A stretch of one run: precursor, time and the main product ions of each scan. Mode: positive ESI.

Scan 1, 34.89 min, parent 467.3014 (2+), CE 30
strong (>30%): 89.061 133.086 177.113
medium (5-30%): 73.029 80.055 87.045 91.593 102.068 124.082 149.118 199.127 283.177
weak (<5%): 73.066 107.071 146.095 155.099 702.917 767.761

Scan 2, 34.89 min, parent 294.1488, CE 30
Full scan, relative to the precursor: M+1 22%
strong (>30%): 90.948 130.979 139.073 148.990 191.037
medium (5-30%): 72.938 90.978 96.923 127.073 132.994 145.967 147.982 151.007 163.977 165.993 233.084 234.946 235.169

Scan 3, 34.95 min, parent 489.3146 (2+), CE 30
strong (>30%): 89.061 133.087 177.112
medium (5-30%): 73.029 80.055 87.045 91.590 91.596 102.069 124.081 134.090 149.117 155.099 178.117 221.140 325.367 327.254 733.293

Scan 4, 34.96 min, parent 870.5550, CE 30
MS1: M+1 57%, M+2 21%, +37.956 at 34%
strong (>30%): 86.097 504.345 588.300
medium (5-30%): 104.108 146.982 184.074 198.970 268.028 308.057 445.271 505.347 529.226 603.538 604.538 765.469 824.544 825.550 870.552

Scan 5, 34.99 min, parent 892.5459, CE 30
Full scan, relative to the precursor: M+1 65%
strong (>30%): 86.097 146.982 162.956 504.346 625.520 749.505 765.481
medium (5-30%): 88.939 112.990 124.080 135.117 214.788 355.198 603.532 607.667 621.256 656.961

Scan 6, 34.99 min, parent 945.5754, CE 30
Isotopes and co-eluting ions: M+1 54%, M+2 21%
strong (>30%): 86.097 104.108 146.982 184.074 301.002 343.048 504.346
medium (5-30%): 95.087 152.097 163.015 199.940 311.161 505.350 603.539 625.516 626.527

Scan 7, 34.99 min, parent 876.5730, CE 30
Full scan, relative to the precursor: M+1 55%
strong (>30%): 86.098 146.982 625.518
medium (5-30%): 504.344 603.531 626.514 626.724 749.504 750.513 808.578 809.584 810.394

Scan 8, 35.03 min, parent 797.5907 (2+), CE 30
strong (>30%): 184.074
medium (5-30%): 146.982 185.077 504.348 603.536 625.516 626.519 749.510 750.517 808.584
weak (<5%): 125.000 162.955 604.543 739.473 809.594

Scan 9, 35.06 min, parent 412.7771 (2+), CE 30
strong (>30%): 91.591 91.597 301.141 321.210 339.221 381.269 504.346
medium (5-30%): 67.029 86.097 89.375 105.100 172.206 299.965

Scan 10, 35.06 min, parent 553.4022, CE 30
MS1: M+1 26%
strong (>30%): 91.591 91.597
medium (5-30%): 53.513 57.092 68.486 69.965 74.310 75.264 139.083 386.591 527.298

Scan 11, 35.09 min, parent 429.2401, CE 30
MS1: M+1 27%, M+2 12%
strong (>30%): 90.978 135.912 168.994 192.772 272.737

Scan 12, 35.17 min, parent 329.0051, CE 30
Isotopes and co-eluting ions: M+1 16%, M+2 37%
strong (>30%): 98.985
medium (5-30%): 159.042 174.993 184.969
weak (<5%): 176.989 227.017

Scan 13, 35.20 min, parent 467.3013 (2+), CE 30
strong (>30%): 89.061 133.086
medium (5-30%): 73.029 80.055 87.045 91.592 102.068 107.071 124.081 131.071 146.094 149.117 155.100 177.113 199.126
weak (<5%): 221.138 283.177 838.423

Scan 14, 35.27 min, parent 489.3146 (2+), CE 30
strong (>30%): 89.061 133.086 177.113
medium (5-30%): 73.029 80.056 87.045 90.064 91.592 102.068 107.070 124.081 149.118 155.099 199.126 207.102 221.139 327.253
weak (<5%): 95.852

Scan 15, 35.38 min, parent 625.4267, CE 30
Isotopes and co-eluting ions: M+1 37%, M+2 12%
strong (>30%): 61.900 69.899 85.088 151.933 410.238 625.429

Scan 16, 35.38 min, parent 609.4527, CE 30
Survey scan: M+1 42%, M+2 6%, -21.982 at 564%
strong (>30%): 341.212
medium (5-30%): 73.048 89.060 91.058 167.056 239.096 285.010 299.062 342.214 355.071 609.451
weak (<5%): 291.229 344.980 418.995 458.939 544.200

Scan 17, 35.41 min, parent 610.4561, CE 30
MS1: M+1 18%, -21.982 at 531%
strong (>30%): 91.058 239.096 341.212 342.215 355.071
medium (5-30%): 73.048 167.056 242.805 244.232 285.010 299.062 300.065 343.211 356.070 373.080 418.995 595.698 610.457

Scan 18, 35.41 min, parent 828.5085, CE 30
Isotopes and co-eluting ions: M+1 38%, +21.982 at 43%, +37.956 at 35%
strong (>30%): 457.204 475.215 517.263
medium (5-30%): 68.928 321.211 339.221 444.220 476.215 518.260 625.514 782.498 783.504

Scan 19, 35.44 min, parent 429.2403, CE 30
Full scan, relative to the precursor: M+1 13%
strong (>30%): 92.010 98.086 185.179 186.883 243.842 307.022 372.426

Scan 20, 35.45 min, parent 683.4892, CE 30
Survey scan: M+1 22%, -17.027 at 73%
strong (>30%): 496.270 497.273 498.275 553.337 609.397
medium (5-30%): 359.028 384.149 385.146 440.209 441.209 442.213 495.266 552.334 554.339 557.330 610.402 665.463
weak (<5%): 608.393

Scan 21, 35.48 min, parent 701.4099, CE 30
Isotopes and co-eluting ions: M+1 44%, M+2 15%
strong (>30%): 701.409
medium (5-30%): 53.983 77.936 148.182

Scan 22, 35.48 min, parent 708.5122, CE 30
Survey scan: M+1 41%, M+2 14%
strong (>30%): 495.268 551.331
medium (5-30%): 139.073 439.205 440.206 495.200 496.270 552.334 607.392 608.396 663.459
weak (<5%): 55.030 135.104 383.142 390.029 555.322 604.800

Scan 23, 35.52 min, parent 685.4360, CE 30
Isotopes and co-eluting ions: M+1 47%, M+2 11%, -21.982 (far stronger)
strong (>30%): 685.437
medium (5-30%): 359.029
weak (<5%): 91.058 109.103 239.095 399.158 491.786

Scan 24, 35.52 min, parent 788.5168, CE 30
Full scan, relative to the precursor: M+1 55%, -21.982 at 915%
strong (>30%): 184.074
medium (5-30%): 86.097 127.073 167.980 185.078 185.991 441.237 506.262 788.520
weak (<5%): 125.000 186.078 327.227 463.221

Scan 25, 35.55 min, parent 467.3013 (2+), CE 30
strong (>30%): 89.061 133.087
medium (5-30%): 73.029 80.055 87.045 91.591 102.068 107.071 134.090 149.118 155.099 177.113 199.127 221.139
weak (<5%): 117.093 131.071 175.096 265.167

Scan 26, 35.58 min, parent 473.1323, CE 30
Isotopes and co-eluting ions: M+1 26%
strong (>30%): 53.256 60.500 81.606 83.164 91.592 102.006 105.396 128.967 176.749 261.369 322.418 341.592 413.268

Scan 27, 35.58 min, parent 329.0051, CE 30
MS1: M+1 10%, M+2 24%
strong (>30%): 98.985
medium (5-30%): 159.042 174.992 184.970
weak (<5%): 176.989 227.016

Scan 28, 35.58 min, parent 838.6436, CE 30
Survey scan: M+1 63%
strong (>30%): 67.055 81.071 88.909 93.047 109.102 126.973 132.039 207.263 212.778 278.161 314.076 330.705 343.980 414.193 416.660 532.873

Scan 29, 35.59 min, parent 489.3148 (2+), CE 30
strong (>30%): 89.061 133.086
medium (5-30%): 73.029 80.055 87.045 91.594 102.068 107.071 124.081 149.118 177.112 199.126 207.102 327.256
weak (<5%): 80.849 146.094 359.853 774.697

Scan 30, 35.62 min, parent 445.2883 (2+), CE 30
strong (>30%): 89.061 91.593 133.086 177.113 203.128
medium (5-30%): 71.086 73.029 80.055 87.045 102.068 139.112 149.118 155.101 204.132 221.138 235.559 613.802 879.687

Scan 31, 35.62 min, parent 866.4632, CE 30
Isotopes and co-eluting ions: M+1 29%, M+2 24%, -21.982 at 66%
strong (>30%): 242.848 412.004 441.240 515.901

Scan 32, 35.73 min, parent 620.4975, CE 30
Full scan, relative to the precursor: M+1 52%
strong (>30%): 120.996
medium (5-30%): 70.895 74.963 74.979 102.985 433.273

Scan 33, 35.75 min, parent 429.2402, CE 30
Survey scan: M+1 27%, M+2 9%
strong (>30%): 56.938 79.073 104.888 165.040 254.937 305.986 310.663 327.080

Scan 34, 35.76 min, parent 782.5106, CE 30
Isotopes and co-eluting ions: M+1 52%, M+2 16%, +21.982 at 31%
strong (>30%): 179.982 184.073
medium (5-30%): 56.929 70.023 305.786 701.206 736.746

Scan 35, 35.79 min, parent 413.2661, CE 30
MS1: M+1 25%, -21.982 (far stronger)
strong (>30%): 251.005 269.014
medium (5-30%): 62.927 101.007 121.048 293.329 311.062 386.945

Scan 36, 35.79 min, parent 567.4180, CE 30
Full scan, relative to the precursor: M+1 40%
strong (>30%): 102.003 346.658 435.228 479.458

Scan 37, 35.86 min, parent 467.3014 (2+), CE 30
strong (>30%): 89.061 133.086
medium (5-30%): 73.029 73.065 80.055 87.045 91.595 102.068 124.081 131.070 149.117 155.100 164.105 177.112 199.126 221.138
weak (<5%): 90.064 168.107

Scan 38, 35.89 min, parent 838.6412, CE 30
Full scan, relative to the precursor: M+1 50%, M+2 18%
strong (>30%): 60.895 67.055 83.087 109.102 232.928 465.771 470.516 752.154

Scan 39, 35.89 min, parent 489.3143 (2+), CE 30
strong (>30%): 89.060 133.086
medium (5-30%): 73.029 80.055 87.045 91.592 102.068 107.071 124.081 131.071 149.118 155.099 177.112 199.126 327.254
weak (<5%): 265.163 299.806 644.866

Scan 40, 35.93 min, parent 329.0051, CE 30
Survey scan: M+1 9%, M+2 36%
strong (>30%): 98.985
medium (5-30%): 159.042 174.992 184.970
weak (<5%): 227.017

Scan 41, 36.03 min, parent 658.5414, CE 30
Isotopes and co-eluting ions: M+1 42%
strong (>30%): 67.055 69.071 71.086 104.059 104.066 105.070 106.066 310.793 321.651 339.290 418.838 449.493 546.524

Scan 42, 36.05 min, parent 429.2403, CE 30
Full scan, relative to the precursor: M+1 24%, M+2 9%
strong (>30%): 90.978 119.867 171.895 225.875 282.229 327.080

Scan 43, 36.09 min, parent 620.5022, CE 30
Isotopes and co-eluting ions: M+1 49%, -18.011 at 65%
strong (>30%): 56.985 65.000 178.893 224.181 244.004

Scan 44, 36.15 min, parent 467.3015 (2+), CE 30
strong (>30%): 89.061 133.086
medium (5-30%): 73.029 80.055 87.045 91.595 102.068 107.071 124.081 134.089 149.117 155.100 177.112 199.126 283.177
weak (<5%): 175.097 221.139 359.947

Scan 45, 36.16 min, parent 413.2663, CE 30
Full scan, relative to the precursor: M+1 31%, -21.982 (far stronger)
strong (>30%): 251.003 269.015 311.061
medium (5-30%): 97.965 109.102 164.153 173.107 226.968 250.308 308.914 331.856 378.360 413.264

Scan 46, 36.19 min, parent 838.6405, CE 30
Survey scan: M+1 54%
strong (>30%): 67.055 81.071 109.102 173.118 206.044 286.199 310.256 343.046 531.183

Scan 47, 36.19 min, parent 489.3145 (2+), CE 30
strong (>30%): 89.061 133.086
medium (5-30%): 73.029 87.045 90.064 91.594 102.068 124.081 146.094 149.118 177.112 199.125 221.139 327.254
weak (<5%): 155.099 283.175 433.340 911.459

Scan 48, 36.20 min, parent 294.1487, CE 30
strong (>30%): 90.949 96.922 130.980 139.073 148.990 165.992 191.037
medium (5-30%): 71.930 101.060 102.948 127.073 132.995 147.982 149.023 151.073 157.083 163.977 234.947

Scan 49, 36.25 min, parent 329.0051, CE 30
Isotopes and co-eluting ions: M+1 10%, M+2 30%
strong (>30%): 98.985
medium (5-30%): 159.042 174.993 184.970
weak (<5%): 176.989 227.016

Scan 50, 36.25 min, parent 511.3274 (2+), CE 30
strong (>30%): 89.061 91.592 133.086
medium (5-30%): 80.056 87.044 102.069 112.896 127.766 129.250 140.999 177.113 346.707 595.800

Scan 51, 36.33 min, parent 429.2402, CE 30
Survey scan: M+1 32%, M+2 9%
strong (>30%): 72.931 228.254 258.747 279.860 327.079 382.453 424.779

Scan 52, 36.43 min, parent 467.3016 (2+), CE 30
strong (>30%): 89.061 133.086
medium (5-30%): 73.029 80.055 87.045 90.064 91.594 102.068 107.071 124.081 131.070 149.118 155.100 164.104 175.097 177.113 221.139 283.178

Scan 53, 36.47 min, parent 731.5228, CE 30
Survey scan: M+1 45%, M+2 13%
strong (>30%): 184.075 285.904 423.964 428.029 591.533

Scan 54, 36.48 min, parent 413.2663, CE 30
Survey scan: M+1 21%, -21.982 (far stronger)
strong (>30%): 226.968 251.004 269.014 311.061
medium (5-30%): 60.002 139.872 143.154 287.024

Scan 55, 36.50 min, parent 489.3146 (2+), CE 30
strong (>30%): 89.061 133.086
medium (5-30%): 73.029 80.055 87.045 90.064 91.592 102.069 134.089 149.118 155.099 160.892 177.113 177.429 430.368 709.160 897.994
weak (<5%): 96.343

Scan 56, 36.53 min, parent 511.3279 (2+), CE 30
strong (>30%): 89.061 91.592 133.086
medium (5-30%): 73.029 83.490 94.513 108.654 114.894 146.065 149.118 170.289 174.144 177.113 196.028 408.771 549.792 902.746

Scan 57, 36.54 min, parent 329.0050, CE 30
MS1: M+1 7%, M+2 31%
strong (>30%): 98.985
medium (5-30%): 159.042 174.993 184.969
weak (<5%): 176.990 227.016

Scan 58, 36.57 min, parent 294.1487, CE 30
strong (>30%): 90.949 96.922 130.979 139.073 148.990 191.038
medium (5-30%): 72.938 108.959 132.995 145.967 147.982 149.024 151.006 151.074 151.835 163.978 234.946 235.169

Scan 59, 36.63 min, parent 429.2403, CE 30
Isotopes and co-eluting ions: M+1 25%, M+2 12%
strong (>30%): 50.941 65.992 90.977 140.990 327.076

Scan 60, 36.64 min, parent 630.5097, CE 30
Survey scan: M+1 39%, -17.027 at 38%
strong (>30%): 57.071 69.071 81.071 83.086 97.101 105.071 109.102 119.086 147.117 159.117 171.119 173.133 187.148 229.195 367.283 494.115 600.392 613.476

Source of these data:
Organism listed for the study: Reticulitermes speratus
Instrument: Q Exactive
Run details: tissue: Secondary queen midgut content; sex: female; isolate: SQMC_MT552
